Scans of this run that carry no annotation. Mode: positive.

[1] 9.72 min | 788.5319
95.0839; 4 | 109.0990; 15 | 123.1153; 15 | 131.0851; 5 | 163.1195; 8 | 181.1203; 4 | 231.1393; 9 | 307.2319; 16 | 337.2877; 16 | 384.3258; 9 | 397.3297; 6 | 401.3603; 6 | 407.3830; 45 | 409.3696; 24 | 423.3631; 6 | 427.3554; 12 | 441.3729; 56 | 599.4888; 29 | 689.4763; 8 | 707.5079; 31 | 717.5373; 87 | 717.5896; 16 | 735.5222; 100 | 735.5524; 60 | 735.5977; 16 | 753.5162; 36 | 753.5556; 8 | 753.5963; 61 | 770.5416; 33 | 770.5847; 41 | 771.5770; 33 | 788.5278; 46.

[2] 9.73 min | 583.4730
80.0531; 1 | 81.0736; 3 | 93.0706; 1 | 95.0868; 4 | 109.0992; 1 | 119.0889; 6 | 125.1405; 2 | 135.1145; 2 | 161.1342; 3 | 181.0872; 2 | 201.1714; 2 | 203.1798; 4 | 215.1759; 4 | 301.1315; 2 | 395.3460; 5 | 397.3437; 8 | 397.3678; 3 | 405.3573; 4 | 423.3632; 100 | 486.4185; 5 | 530.4739; 5 | 565.5161; 7 | 565.5375; 5 | 566.4532; 7 | 583.4673; 9.

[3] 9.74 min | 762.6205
95.0893; 4 | 173.1300; 2 | 175.1402; 4 | 193.0907; 4 | 269.1984; 7 | 305.1806; 8 | 384.3224; 20 | 385.3401; 26 | 401.3547; 18 | 402.3358; 6 | 402.3698; 6 | 403.3586; 51 | 425.3414; 18 | 567.4655; 7 | 573.4856; 11 | 667.5657; 8 | 667.5767; 21 | 667.6091; 100 | 683.5633; 16 | 685.6151; 25 | 691.5771; 12 | 702.6127; 12 | 703.6257; 34 | 703.6486; 4 | 705.5988; 8 | 705.6176; 12 | 705.6396; 36 | 709.5231; 8 | 727.5312; 32 | 727.5579; 12 | 744.5775; 8 | 745.3631; 29 | 745.5645; 16 | 762.6299; 35.

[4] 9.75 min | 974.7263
125.0968; 12 | 133.1006; 8 | 193.1508; 12 | 229.1971; 17 | 231.1718; 9 | 239.1633; 14 | 259.2087; 9 | 273.2302; 21 | 275.2337; 11 | 329.2523; 26 | 347.2597; 48 | 421.3634; 9 | 425.3667; 12 | 557.4145; 14 | 589.5255; 10 | 607.5463; 14 | 615.5275; 14 | 679.5432; 30 | 711.5504; 40 | 737.5287; 16 | 755.5388; 32 | 755.6638; 59 | 759.6597; 12 | 859.6662; 17 | 859.6973; 57 | 877.7014; 100 | 885.6153; 39 | 885.6843; 26 | 903.6578; 26 | 903.6957; 52 | 921.6762; 61 | 939.7012; 29 | 956.6401; 27 | 957.6233; 13 | 957.6460; 20 | 974.7374; 20.

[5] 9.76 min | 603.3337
121.1034; 2 | 149.1372; 9 | 181.0815; 12 | 203.1104; 8 | 243.2098; 43 | 261.2279; 12 | 327.1362; 7 | 339.1180; 34 | 343.1122; 94 | 365.0904; 26 | 365.1060; 25 | 367.1140; 7 | 383.1218; 14 | 487.2181; 20 | 501.2266; 58 | 501.2411; 21 | 503.2188; 17 | 557.3128; 31 | 567.2842; 44 | 568.4606; 13 | 585.2855; 9 | 585.3154; 100 | 585.3436; 18 | 603.3280; 41.

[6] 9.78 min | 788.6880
311.2643; 1 | 313.2823; 1 | 338.3426; 3 | 360.3245; 100 | 361.3331; 2 | 393.3410; 1 | 393.3604; 1 | 411.3641; 4 | 429.3712; 20 | 451.3137; 2 | 451.3371; 4 | 451.3576; 11 | 451.4309; 1 | 604.3721; 1 | 693.6226; 1 | 706.6006; 1 | 721.5272; 1 | 735.5362; 1 | 752.5418; 2 | 753.5696; 1 | 753.6125; 2 | 771.5599; 2 | 788.6959; 2.

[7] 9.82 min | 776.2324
73.0482; 5 | 147.0665; 5 | 207.0324; 6 | 221.0831; 3 | 223.0639; 15 | 265.0233; 2 | 266.9993; 22 | 281.0523; 50 | 295.1067; 2 | 297.0832; 12 | 324.9879; 2 | 326.9674; 2 | 339.9456; 3 | 341.0179; 49 | 355.0701; 100 | 356.0738; 3 | 359.0262; 2 | 371.1009; 84 | 372.0979; 2 | 389.1113; 3 | 400.9738; 2 | 411.3698; 2 | 415.0406; 8 | 429.0894; 48 | 429.3751; 3 | 430.0810; 2 | 445.1209; 40 | 503.1072; 24 | 519.1382; 10 | 578.5251; 2 | 716.5377; 3 | 723.5640; 2 | 741.1871; 16 | 741.5650; 3 | 758.5538; 3 | 776.2282; 41.

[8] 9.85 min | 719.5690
355.2982; 2 | 356.2988; 2 | 367.2966; 2 | 384.3250; 15 | 385.3289; 29 | 401.3533; 13 | 402.3566; 23 | 489.3516; 1 | 572.4634; 1 | 602.4349; 1 | 602.4581; 2 | 665.5699; 2 | 665.5942; 3 | 666.5982; 100 | 684.6129; 19 | 702.6190; 45 | 715.5184; 1 | 715.5433; 2.

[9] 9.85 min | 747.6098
81.0694; 1 | 86.0954; 2 | 105.0689; 2 | 131.0853; 1 | 312.3351; 4 | 368.2987; 2 | 384.3225; 14 | 385.3302; 18 | 401.3488; 18 | 402.3520; 14 | 402.3713; 5 | 413.3637; 4 | 421.3706; 3 | 421.3905; 3 | 423.3623; 4 | 429.3936; 1 | 550.4958; 6 | 665.5697; 2 | 665.6158; 5 | 665.6371; 4 | 666.5997; 100 | 684.5964; 3 | 684.6304; 11 | 694.6425; 3 | 701.6049; 4 | 702.5767; 3 | 702.6274; 42 | 711.5867; 1 | 712.6647; 5 | 730.5807; 3 | 730.6246; 5 | 730.6743; 4 | 747.6129; 32.

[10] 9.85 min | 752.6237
60.0811; 1 | 60.0897; 1 | 80.0500; 1 | 86.0966; 5 | 126.1027; 1 | 149.1295; 1 | 199.1839; 2 | 200.1642; 2 | 227.1767; 4 | 245.1857; 22 | 338.3398; 6 | 358.2674; 2 | 358.2874; 2 | 397.3470; 3 | 415.3434; 2 | 421.3666; 2 | 427.2918; 2 | 441.3003; 4 | 449.3602; 6 | 449.3758; 13 | 467.3725; 9 | 562.4437; 6 | 562.4872; 3 | 580.4615; 17 | 665.5187; 1 | 665.5440; 2 | 665.5679; 1 | 675.5620; 1 | 681.5132; 1 | 693.5234; 8 | 693.5546; 25 | 693.6070; 2 | 699.4858; 1 | 717.5455; 3 | 735.5732; 8 | 752.6188; 100.

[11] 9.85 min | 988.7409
109.1047; 9 | 245.1892; 9 | 273.2155; 10 | 275.2428; 25 | 301.2375; 10 | 305.2885; 10 | 329.2507; 57 | 347.2556; 43 | 425.3816; 28 | 507.4623; 10 | 571.4406; 27 | 573.4827; 11 | 589.4399; 24 | 589.4721; 22 | 607.5450; 64 | 633.4968; 15 | 725.5700; 68 | 751.5257; 12 | 755.6531; 12 | 755.6855; 84 | 773.6647; 33 | 799.6672; 17 | 855.6779; 13 | 873.6735; 60 | 873.7122; 88 | 891.6745; 16 | 891.7040; 100 | 891.7413; 22 | 899.7159; 13 | 917.6730; 45 | 917.6969; 34 | 935.7035; 62 | 935.7368; 21 | 953.6705; 37 | 953.7346; 9 | 988.7382; 26.

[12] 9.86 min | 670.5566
79.0526; 3 | 80.0490; 3 | 83.0862; 3 | 105.0709; 11 | 109.1028; 37 | 119.0855; 23 | 183.0976; 5 | 217.2023; 16 | 293.2915; 12 | 325.2820; 26 | 340.2958; 26 | 407.3809; 14 | 535.4503; 66 | 617.4493; 35 | 617.5156; 31 | 617.5344; 27 | 617.5514; 53 | 635.5095; 72 | 635.5380; 36 | 652.5777; 82 | 653.4385; 100 | 670.5599; 41.

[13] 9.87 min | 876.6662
80.0532; 58 | 83.0872; 24 | 123.1186; 29 | 195.0305; 18 | 195.0380; 72 | 200.1684; 12 | 409.2960; 35 | 469.4169; 37 | 521.4485; 79 | 646.6171; 88 | 682.6295; 68 | 823.5930; 74 | 840.6174; 50 | 841.5625; 100 | 841.6415; 100.

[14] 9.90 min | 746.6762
105.0711; 2 | 117.0693; 1 | 355.3061; 3 | 384.3262; 41 | 401.3531; 38 | 412.3563; 2 | 429.3964; 1 | 530.4760; 2 | 665.5956; 100 | 666.6068; 3 | 679.5142; 1 | 683.6049; 21 | 693.6049; 2 | 693.6264; 1 | 693.6601; 3 | 701.6111; 42 | 702.6212; 1 | 711.6006; 2 | 711.6546; 1 | 728.5550; 1 | 729.5618; 2 | 729.6000; 1 | 729.6589; 3 | 746.6731; 8.

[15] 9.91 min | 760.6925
105.0712; 1 | 131.0842; 1 | 173.1364; 2 | 187.1533; 2 | 201.1646; 1 | 272.2043; 1 | 318.3036; 1 | 355.2988; 9 | 367.2979; 2 | 367.3175; 1 | 384.3267; 43 | 384.3720; 1 | 386.3545; 1 | 395.3767; 1 | 401.3525; 36 | 401.3858; 2 | 423.3412; 1 | 451.3065; 1 | 562.4899; 1 | 665.5527; 1 | 665.5966; 100 | 666.5732; 4 | 666.6443; 1 | 683.5870; 11 | 683.6227; 17 | 701.5720; 2 | 701.6168; 50 | 707.5001; 2 | 707.5565; 3 | 718.6094; 1 | 725.5497; 3 | 725.5880; 4 | 725.6164; 2 | 743.5862; 1 | 760.6812; 14.

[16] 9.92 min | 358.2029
46.0677; 25 | 80.0515; 100 | 341.0866; 37 | 341.1078; 31.

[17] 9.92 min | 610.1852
71.0867; 5 | 73.0493; 12 | 81.0741; 10 | 95.0865; 4 | 121.1034; 5 | 123.0815; 7 | 137.1000; 7 | 147.0696; 16 | 147.1116; 9 | 149.1349; 7 | 155.1082; 11 | 221.0799; 44 | 247.2375; 7 | 267.0029; 17 | 279.2318; 8 | 281.0495; 37 | 297.2408; 8 | 326.9727; 10 | 334.2389; 14 | 336.3040; 6 | 355.0636; 91 | 395.3723; 83 | 400.9995; 38 | 413.3819; 100 | 423.3659; 9 | 424.3684; 23 | 557.5264; 7 | 575.4532; 11 | 575.4946; 7 | 575.5488; 26 | 592.4803; 11 | 592.4958; 7 | 592.5310; 52 | 592.5511; 46 | 593.4687; 17 | 610.1879; 54.

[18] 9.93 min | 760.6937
105.0704; 2 | 131.0873; 2 | 173.1288; 1 | 187.1549; 2 | 263.2031; 1 | 286.2030; 2 | 355.3014; 5 | 384.3279; 28 | 386.3363; 2 | 386.3517; 2 | 401.3544; 32 | 544.4749; 1 | 562.4772; 3 | 665.5995; 100 | 666.6105; 5 | 683.6116; 18 | 689.5699; 3 | 701.6160; 53 | 707.5494; 7 | 725.5490; 2 | 725.5997; 2 | 742.6202; 2 | 760.6874; 8.

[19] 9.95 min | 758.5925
137.0602; 5 | 159.1126; 3 | 165.0894; 17 | 189.1638; 3 | 203.1071; 5 | 207.0310; 3 | 215.1789; 2 | 277.1780; 9 | 334.2584; 4 | 384.3279; 4 | 389.3087; 4 | 395.3249; 3 | 409.3450; 5 | 411.3569; 3 | 414.3631; 4 | 427.3592; 14 | 429.3709; 6 | 481.2720; 11 | 499.3304; 10 | 535.4875; 5 | 560.4838; 4 | 578.4678; 4 | 665.6187; 5 | 667.6062; 3 | 679.4976; 5 | 681.5693; 5 | 687.5321; 14 | 687.5596; 3 | 687.5714; 5 | 705.5434; 66 | 705.5773; 17 | 723.4742; 5 | 723.5533; 100 | 723.6291; 9 | 741.5636; 9 | 758.5908; 19.

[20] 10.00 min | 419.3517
71.0884; 2 | 99.0419; 1 | 101.0601; 2 | 111.0423; 2 | 125.0604; 8 | 129.0541; 2 | 141.0493; 6 | 141.0629; 1 | 149.0201; 21 | 153.0533; 100 | 167.0634; 4 | 171.1103; 2 | 183.1010; 2 | 201.1115; 4 | 202.1112; 2 | 402.2298; 3 | 419.3462; 84.

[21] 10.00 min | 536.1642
69.0717; 1 | 71.0883; 2 | 73.0496; 4 | 80.0506; 1 | 85.1012; 2 | 95.0839; 2 | 107.0480; 3 | 118.1245; 3 | 147.0652; 10 | 207.0359; 3 | 221.0906; 21 | 223.0601; 2 | 248.9821; 6 | 265.0250; 3 | 281.0518; 100 | 299.0744; 3 | 326.9713; 27 | 341.0003; 1 | 341.0095; 5 | 341.0284; 7 | 415.0377; 35 | 416.0311; 1 | 477.4252; 5 | 501.4671; 11 | 501.4804; 1 | 503.1172; 29 | 518.4785; 3 | 519.1525; 4 | 536.1578; 7.

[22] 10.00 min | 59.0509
41.0468; 8 | 42.0128; 13 | 42.0222; 5 | 43.0203; 100 | 44.0275; 5 | 53.0018; 4 | 54.0130; 2.

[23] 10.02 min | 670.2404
73.0485; 8 | 81.0723; 2 | 95.0858; 2 | 105.0718; 4 | 119.0862; 13 | 122.0994; 5 | 123.1175; 3 | 141.1281; 6 | 149.1263; 6 | 159.1176; 6 | 221.0892; 10 | 266.9919; 5 | 266.9991; 11 | 279.2225; 2 | 281.0491; 28 | 283.2587; 6 | 307.2543; 2 | 339.2817; 9 | 341.0231; 15 | 355.0677; 100 | 371.0850; 2 | 371.1157; 7 | 387.3376; 21 | 412.3606; 11 | 427.3642; 10 | 429.0872; 12 | 429.1048; 7 | 571.3837; 8 | 593.1539; 25 | 617.4988; 9 | 617.5190; 3 | 635.5163; 15 | 635.5437; 18 | 652.5736; 3 | 653.4850; 27.

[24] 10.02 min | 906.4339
131.0813; 1 | 195.1155; 2 | 355.3030; 4 | 367.2992; 6 | 384.3274; 23 | 401.3422; 3 | 401.3553; 5 | 601.2076; 2 | 601.2579; 100 | 619.2711; 6 | 665.5898; 8 | 665.6190; 3 | 871.7065; 3 | 889.4041; 79.

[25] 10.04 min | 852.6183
139.1134; 5 | 195.0351; 6 | 199.1332; 2 | 201.1674; 4 | 225.1887; 3 | 251.2009; 2 | 253.1792; 2 | 266.9967; 3 | 295.2255; 3 | 339.2538; 11 | 356.0765; 10 | 357.2670; 4 | 371.2695; 2 | 371.2877; 2 | 372.1046; 9 | 373.0916; 2 | 425.2819; 3 | 447.1186; 3 | 461.3296; 6 | 505.3473; 3 | 525.3884; 1 | 592.5647; 8 | 666.5961; 5 | 739.5763; 23 | 799.5500; 7 | 799.5772; 4 | 816.6143; 6 | 817.5255; 7 | 817.5499; 17 | 817.5850; 100 | 817.6144; 5 | 817.6421; 13 | 834.6622; 6 | 835.5888; 2 | 835.6378; 2 | 852.6084; 43.

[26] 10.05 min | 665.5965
81.0728; 1 | 100.1124; 5 | 105.0696; 2 | 117.1402; 2 | 131.0845; 1 | 145.1009; 1 | 161.1315; 1 | 211.1474; 1 | 355.3058; 5 | 364.3593; 2 | 366.3747; 5 | 367.2950; 1 | 381.3817; 18 | 381.4110; 1 | 383.3987; 25 | 384.3261; 14 | 401.3448; 2 | 401.3674; 3 | 597.3984; 3 | 597.4302; 8 | 647.4918; 3 | 647.5301; 5 | 647.5721; 1 | 647.6435; 100 | 665.5998; 44.

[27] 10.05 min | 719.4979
117.0679; 1 | 355.2985; 2 | 356.3021; 2 | 368.3073; 2 | 384.3255; 16 | 385.3307; 26 | 401.3507; 14 | 402.3551; 22 | 664.5063; 1 | 665.5921; 3 | 666.5988; 100 | 684.6080; 19 | 701.6132; 2 | 702.6202; 50 | 702.6841; 1 | 719.4929; 2.

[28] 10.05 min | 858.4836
81.0697; 4 | 105.0711; 5 | 117.0667; 10 | 119.0844; 16 | 131.0880; 8 | 149.1306; 4 | 261.0880; 8 | 289.1835; 8 | 298.2779; 4 | 347.2565; 7 | 355.3000; 11 | 356.2941; 20 | 384.3052; 12 | 384.3267; 34 | 385.3328; 98 | 401.3448; 10 | 402.3466; 27 | 427.2395; 20 | 427.2661; 10 | 535.3713; 8 | 573.3101; 48 | 642.5760; 21 | 660.5519; 6 | 660.5809; 12 | 660.6016; 43 | 666.5709; 9 | 666.6011; 36 | 678.6006; 100 | 707.3805; 13 | 791.5569; 14 | 823.6041; 45 | 840.6203; 31 | 840.6818; 17 | 841.4825; 10 | 841.5727; 10 | 858.4851; 11.

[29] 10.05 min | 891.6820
409.3468; 46 | 603.2591; 28 | 856.6115; 100 | 874.6361; 34 | 874.6570; 67.

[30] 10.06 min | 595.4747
81.0697; 5 | 105.0689; 3 | 109.1017; 7 | 137.1270; 12 | 147.1177; 19 | 171.1008; 21 | 171.1087; 7 | 189.1639; 18 | 203.1793; 43 | 207.1398; 4 | 217.1977; 31 | 341.2239; 5 | 361.2900; 5 | 407.3639; 100 | 407.3842; 16 | 424.3197; 5 | 577.4294; 6 | 577.5023; 13 | 577.5329; 25 | 577.5634; 63 | 595.4834; 92.

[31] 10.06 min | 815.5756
158.1601; 18 | 191.1329; 26 | 217.1570; 28 | 266.9921; 23 | 267.9969; 8 | 341.0178; 26 | 355.0676; 13 | 356.0735; 63 | 665.4542; 25 | 780.5558; 100 | 815.5667; 95.

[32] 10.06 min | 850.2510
73.0482; 4 | 147.0647; 3 | 149.0464; 2 | 207.0318; 3 | 221.0866; 4 | 223.0626; 7 | 267.0005; 17 | 281.0539; 24 | 297.0843; 8 | 299.0684; 3 | 341.0165; 22 | 341.0394; 9 | 355.0717; 100 | 359.0281; 2 | 371.1010; 67 | 391.2413; 2 | 415.0324; 4 | 415.0461; 1 | 429.0885; 28 | 445.1189; 37 | 503.1056; 13 | 519.1411; 7 | 577.1307; 3 | 593.1553; 2 | 771.6533; 2 | 815.1927; 2 | 815.2217; 15 | 815.6485; 4 | 833.5790; 3 | 850.2457; 45.

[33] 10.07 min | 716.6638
60.0818; 1 | 105.0686; 3 | 117.0722; 1 | 145.0997; 2 | 355.3017; 6 | 358.3107; 32 | 375.3354; 14 | 382.3823; 1 | 383.4035; 1 | 384.3267; 28 | 386.3416; 1 | 399.3441; 3 | 401.3516; 20 | 417.3470; 2 | 554.4879; 1 | 639.5806; 100 | 640.5770; 2 | 640.6184; 2 | 657.5916; 29 | 658.5857; 2 | 662.6046; 5 | 663.5500; 2 | 663.5999; 2 | 667.6057; 1 | 680.6142; 4 | 681.5619; 2 | 681.6212; 3 | 698.6154; 3 | 699.5646; 2 | 699.5978; 2.

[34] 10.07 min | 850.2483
73.0489; 4 | 147.0658; 4 | 149.0433; 2 | 207.0291; 3 | 221.0817; 4 | 223.0642; 10 | 266.9999; 12 | 281.0485; 25 | 297.0816; 9 | 326.9693; 3 | 340.9817; 1 | 341.0161; 24 | 341.0486; 1 | 342.0098; 2 | 355.0689; 100 | 358.3143; 5 | 371.1011; 54 | 384.3245; 5 | 415.0363; 8 | 429.0870; 31 | 445.1160; 28 | 463.1181; 1 | 503.1032; 9 | 519.1489; 3 | 577.1292; 7 | 593.1375; 2 | 593.1556; 2 | 815.1861; 3 | 815.2183; 6 | 815.2707; 1 | 815.5395; 3 | 833.5513; 1 | 833.5810; 3 | 833.6238; 2 | 850.2467; 48.

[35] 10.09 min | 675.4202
105.0706; 5 | 355.3030; 2 | 356.3008; 2 | 358.3089; 9 | 359.3154; 24 | 368.2980; 1 | 375.3389; 9 | 376.3419; 12 | 384.3307; 3 | 385.3315; 19 | 401.3521; 8 | 402.3530; 15 | 639.5862; 5 | 640.5839; 100 | 658.5962; 34 | 675.4146; 3.

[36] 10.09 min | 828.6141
81.0713; 1 | 125.0965; 3 | 331.2382; 4 | 409.3020; 7 | 425.3004; 7 | 461.3312; 70 | 631.5349; 2 | 659.5771; 8 | 743.5405; 7 | 761.5568; 9 | 828.6131; 100.

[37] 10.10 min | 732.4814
80.0494; 55 | 81.0721; 6 | 95.0835; 2 | 105.0715; 16 | 135.1134; 5 | 145.1009; 3 | 384.3229; 21 | 401.3611; 59 | 570.5164; 11 | 642.5536; 18 | 653.4327; 46 | 653.4714; 56 | 661.6180; 4 | 665.5649; 28 | 665.5945; 100 | 669.6100; 6 | 669.6418; 36 | 679.6057; 24 | 683.6172; 33 | 697.3429; 12 | 697.5435; 16 | 697.5779; 12 | 701.6168; 33 | 714.5227; 12 | 714.5529; 4 | 714.6295; 54 | 715.6728; 17.

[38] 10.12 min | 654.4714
60.0826; 8 | 81.0698; 7 | 91.0542; 14 | 107.0495; 8 | 121.0636; 26 | 135.1154; 21 | 147.0862; 9 | 149.1292; 27 | 159.0782; 5 | 160.0863; 5 | 163.0748; 65 | 263.1063; 18 | 327.2973; 26 | 424.3610; 8 | 531.4510; 50 | 581.4131; 35 | 586.3892; 18 | 586.4314; 40 | 600.5602; 27 | 618.5449; 18 | 618.5625; 55 | 619.4129; 55 | 619.4824; 100 | 619.5219; 36 | 636.5134; 28 | 636.5419; 28 | 654.4734; 28.

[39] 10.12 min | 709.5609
100.1159; 12 | 191.1059; 8 | 381.3856; 11 | 382.3896; 11 | 437.3480; 27 | 646.6017; 15 | 646.6302; 80 | 646.6598; 44 | 655.5308; 15 | 664.6228; 67 | 664.6484; 100 | 673.6661; 45 | 673.6876; 22 | 691.5544; 23 | 691.6484; 23 | 692.5699; 8.

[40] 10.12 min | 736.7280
69.0711; 3 | 74.0999; 18 | 381.3794; 12 | 410.3566; 24 | 411.3529; 43 | 619.5897; 15 | 619.6124; 45 | 619.6502; 23 | 637.6075; 46 | 637.6310; 38 | 645.6219; 23 | 663.6454; 31 | 665.5936; 16 | 701.5701; 100 | 709.5641; 92.

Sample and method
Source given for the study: unidentified soil organisms
MS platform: TripleTOF 5600
Method: positive mode, TripleTOF 5600
Material: soil
Study: Nitrogen deposition soil samples
Tags: untargeted soil metabolomics
